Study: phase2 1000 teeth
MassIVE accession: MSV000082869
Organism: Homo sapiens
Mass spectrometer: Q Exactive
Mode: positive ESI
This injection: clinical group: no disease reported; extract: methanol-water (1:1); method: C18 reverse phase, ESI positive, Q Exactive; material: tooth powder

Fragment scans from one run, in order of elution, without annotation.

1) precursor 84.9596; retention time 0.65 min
(85.0759 145)
(85.0648 334)
(85.0474 93)
(85.0396 361)
(85.0285 126)
(84.9597 999)

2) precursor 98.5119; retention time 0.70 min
(96.0092 88)
(90.9476 132)
(87.0040 999)
(81.0336 45)
(77.9988 82)

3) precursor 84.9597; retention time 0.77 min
(84.9597 999)
(82.0014 8)

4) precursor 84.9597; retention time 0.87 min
(85.0761 126)
(85.0648 52)
(85.0473 97)
(85.0397 296)
(85.0286 115)
(84.9597 999)

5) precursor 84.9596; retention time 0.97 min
(85.0760 122)
(85.0647 45)
(85.0473 84)
(85.0396 241)
(85.0284 101)
(84.9596 999)

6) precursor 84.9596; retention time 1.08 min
(85.0841 18)
(85.0760 132)
(85.0647 57)
(85.0473 133)
(85.0396 302)
(85.0285 110)
(84.9597 999)

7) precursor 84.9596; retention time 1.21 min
(85.0760 109)
(85.0649 43)
(85.0472 99)
(85.0397 216)
(85.0284 100)
(84.9597 999)

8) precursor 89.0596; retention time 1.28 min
(89.0598 673)
(87.0040 999)

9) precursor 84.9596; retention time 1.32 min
(85.0840 17)
(85.0761 120)
(85.0648 57)
(85.0475 106)
(85.0397 198)
(85.0284 121)
(84.9597 999)

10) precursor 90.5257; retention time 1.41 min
(88.0231 457)
(79.0179 999)

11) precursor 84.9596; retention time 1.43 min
(84.9597 999)
(81.0263 8)

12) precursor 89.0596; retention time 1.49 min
(89.0596 335)
(87.0040 999)

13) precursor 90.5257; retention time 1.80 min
(88.0231 370)
(79.0179 999)

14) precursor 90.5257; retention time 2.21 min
(88.0232 395)
(79.0179 999)

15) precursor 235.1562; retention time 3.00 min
(235.1562 108)
(165.0782 999)
(164.0703 100)

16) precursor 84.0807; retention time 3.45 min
(84.0807 432)
(84.0444 999)
(82.5913 15)

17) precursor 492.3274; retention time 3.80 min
(317.2064 83)
(273.1800 45)
(256.1731 53)
(255.1698 120)
(185.1169 109)
(168.1378 31)
(114.0629 101)
(113.0595 999)
(107.0701 48)
(89.0596 39)
(88.0391 34)

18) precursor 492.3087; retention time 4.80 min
(407.2148 58)
(116.0670 157)
(115.0640 373)
(114.0629 649)
(113.0595 999)

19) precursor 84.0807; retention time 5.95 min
(84.0807 999)
(80.5511 59)

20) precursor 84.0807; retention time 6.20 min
(84.0808 280)
(84.0555 146)
(84.0444 999)

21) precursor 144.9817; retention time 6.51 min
(144.9818 84)
(121.9659 999)
(103.9553 110)
(100.1119 340)

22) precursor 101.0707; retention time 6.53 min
(101.0709 999)
(84.0441 34)

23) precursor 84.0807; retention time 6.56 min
(84.0808 999)
(75.5866 50)

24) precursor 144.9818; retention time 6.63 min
(144.9819 73)
(121.9660 999)
(103.9554 120)
(100.1119 271)

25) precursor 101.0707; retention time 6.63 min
(101.1152 93)
(101.0783 148)
(101.0710 999)
(101.0344 284)

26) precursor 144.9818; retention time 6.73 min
(144.9820 79)
(121.9660 999)
(103.9554 125)
(100.1119 328)

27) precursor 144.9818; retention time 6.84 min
(144.9820 69)
(121.9660 999)
(103.9554 123)
(100.1120 336)

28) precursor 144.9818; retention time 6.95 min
(144.9819 79)
(121.9659 999)
(103.9554 126)
(100.1119 392)

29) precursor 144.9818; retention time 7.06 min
(144.9819 77)
(121.9659 999)
(103.9554 123)
(100.1119 392)

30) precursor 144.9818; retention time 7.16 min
(144.9820 77)
(121.9660 999)
(103.9554 130)
(100.1119 252)

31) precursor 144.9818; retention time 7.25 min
(144.9819 77)
(121.9659 999)
(103.9554 128)
(100.1119 279)

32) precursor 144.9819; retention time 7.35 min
(144.9819 81)
(121.9660 999)
(103.9554 132)
(100.1119 243)

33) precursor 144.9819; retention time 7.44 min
(144.9820 82)
(121.9660 999)
(103.9554 123)
(100.1119 209)

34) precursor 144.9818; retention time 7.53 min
(144.9819 75)
(121.9659 999)
(103.9554 123)
(100.1119 165)

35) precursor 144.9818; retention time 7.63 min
(144.9819 79)
(121.9660 999)
(103.9554 125)
(100.1119 108)

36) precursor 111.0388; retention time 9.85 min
(99.0131 49)
(97.0094 470)
(96.0092 40)
(90.9475 43)
(88.0041 999)
(87.0040 480)
(79.0179 82)
(77.9988 38)

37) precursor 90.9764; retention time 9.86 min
(90.9770 38)
(88.0232 483)
(88.0042 158)
(79.0180 999)

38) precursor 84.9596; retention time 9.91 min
(85.0759 60)
(85.0477 53)
(85.0397 113)
(84.9597 999)
(84.9111 13)
